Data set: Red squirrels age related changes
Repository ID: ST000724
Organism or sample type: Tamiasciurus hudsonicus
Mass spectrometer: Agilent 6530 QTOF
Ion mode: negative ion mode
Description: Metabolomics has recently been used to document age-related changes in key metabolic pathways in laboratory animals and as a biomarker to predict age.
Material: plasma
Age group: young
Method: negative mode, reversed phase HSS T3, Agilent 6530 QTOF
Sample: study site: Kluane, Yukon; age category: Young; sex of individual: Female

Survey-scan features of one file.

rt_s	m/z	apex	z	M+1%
54	333.093	4.4e3	-	-
54	116.035	3.1e3	-	-
54	323.007	2.0e3	-	-
54	444.998	1.6e3	-	-
55	197.765	4.3e3	-	-
55	115.997	3.3e3	-	-
55	199.762	1.9e3	-	-
56	213.847	3.6e3	-	-
56	112.947	3.3e3	-	-
56	215.843	2.4e3	-	-
56	268.984	2.1e3	-	-
56	243.019	5.8e3	-	-
56	352.021	1.7e3	-	-
56	290.832	1.6e3	-	-
56	224.926	1.3e3	-	-
56	272.954	1.1e3	-	-
56	110.980	1.0e3	-	-
57	308.056	3.4e3	-	-
57	372.065	2.7e3	-	-
57	335.065	1.4e3	-	-
57	346.010	1.2e3	-	-
57	187.949	1.1e3	-	-
57	164.993	1.0e3	-	-
57	302.985	9.8e2	-	-
57	118.997	4.8e3	-	-
57	218.024	4.1e3	-	-
57	163.971	1.9e3	-	-
57	326.009	1.3e3	-	-
58	232.986	3.9e3	-	-
58	160.020	1.9e3	-	-
58	161.005	1.6e3	-	-
58	294.934	1.4e3	-	-
58	305.897	1.2e3	-	-
58	162.982	1.0e3	-	-
58	306.895	9.7e2	-	-
58	306.992	4.8e3	-	-
58	322.966	2.6e3	-	-
58	163.019	1.7e3	-	-
58	134.825	1.5e3	-	-
58	130.999	1.2e3	-	-
